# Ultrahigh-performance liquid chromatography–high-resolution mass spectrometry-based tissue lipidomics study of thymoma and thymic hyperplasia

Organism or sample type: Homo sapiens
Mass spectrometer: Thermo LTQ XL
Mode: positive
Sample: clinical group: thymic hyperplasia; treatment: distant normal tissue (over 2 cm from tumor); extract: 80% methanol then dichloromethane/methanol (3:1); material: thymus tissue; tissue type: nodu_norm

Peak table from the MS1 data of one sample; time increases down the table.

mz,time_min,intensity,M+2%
108.061,0.63,1.6e4,-
759.558,0.63,1.4e4,-
198.167,0.63,1.3e4,-
198.330,0.63,1.3e4,-
1111.665,0.63,8.8e3,-
275.283,0.65,6.8e4,-
198.250,0.65,6.1e4,-
693.551,0.65,3.8e4,-
200.121,0.65,3.8e4,-
244.264,0.65,3.8e4,-
275.289,0.65,3.0e4,-
437.202,0.65,2.7e4,-
477.379,0.65,2.5e4,-
291.273,0.65,1.6e4,-
616.419,0.65,1.6e4,-
393.270,0.65,1.6e4,-
256.256,0.65,1.5e4,-
314.269,0.65,1.5e4,-
256.260,0.65,1.3e4,-
483.249,0.65,1.3e4,-
392.288,0.65,1.2e4,-
242.241,0.65,8.8e3,-
318.315,0.66,2.2e4,-
488.299,0.66,2.2e4,-
432.210,0.66,2.1e4,-
482.368,0.66,2.0e4,-
500.378,0.66,1.7e4,-
275.213,0.66,1.7e4,-
718.505,0.66,1.6e4,-
675.438,0.66,1.6e4,-
256.228,0.66,1.5e4,-
256.252,0.66,1.2e4,-
135.080,0.66,8.8e3,-
186.222,0.68,6.7e4,-
198.252,0.68,5.3e4,-
200.119,0.68,3.8e4,-
456.352,0.68,2.9e4,-
415.205,0.68,2.5e4,-
345.203,0.68,1.8e4,-
719.463,0.68,1.7e4,-
329.230,0.68,1.7e4,-
409.281,0.68,1.4e4,-
732.501,0.68,1.4e4,-
266.285,0.68,1.2e4,-
275.599,0.68,1.2e4,-
763.493,0.68,1.2e4,-
376.252,0.68,1.1e4,-
274.936,0.68,9.5e3,-
256.264,0.69,7.2e4,-
397.269,0.69,4.5e4,-
368.300,0.69,3.2e4,-
274.241,0.69,2.7e4,-
697.454,0.69,1.9e4,-
526.290,0.69,1.8e4,-
307.248,0.69,1.5e4,-
301.178,0.71,7.6e4,-
285.204,0.71,2.4e4,-
213.148,0.71,2.4e4,-
620.165,0.71,2.2e4,-
750.432,0.71,9.9e3,-
302.287,0.71,8.6e3,-
752.522,0.71,8.2e3,-
263.223,0.72,7.3e4,-
278.248,0.72,5.0e4,-
294.243,0.72,3.3e4,-
341.243,0.72,3.3e4,-
314.342,0.72,2.8e4,-
632.170,0.72,2.6e4,-
660.488,0.72,2.5e4,-
549.338,0.72,2.5e4,-
156.077,0.72,2.4e4,-
706.206,0.72,2.1e4,-
385.269,0.72,2.0e4,-
397.200,0.72,1.9e4,-
656.493,0.72,1.6e4,-
598.451,0.72,1.5e4,-
684.163,0.72,1.3e4,-
294.207,0.72,1.3e4,-
270.244,0.72,1.3e4,-
716.512,0.72,9.7e3,-
748.416,0.72,9.4e3,-
366.300,0.72,8.1e3,-
648.166,0.72,7.6e3,-
198.254,0.74,3.2e4,-
708.488,0.74,2.2e4,-
236.222,0.74,2.1e4,-
297.290,0.74,1.7e4,-
631.162,0.74,1.6e4,-
460.355,0.74,1.6e4,-
638.329,0.74,1.5e4,-
593.365,0.74,1.2e4,-
572.436,0.75,6.0e4,-
620.435,0.75,5.0e4,-
553.313,0.75,4.7e4,-
616.461,0.75,2.6e4,-
664.461,0.75,2.4e4,-
597.338,0.75,2.2e4,-
646.149,0.75,2.2e4,-
505.312,0.75,2.1e4,-
493.312,0.75,2.0e4,-
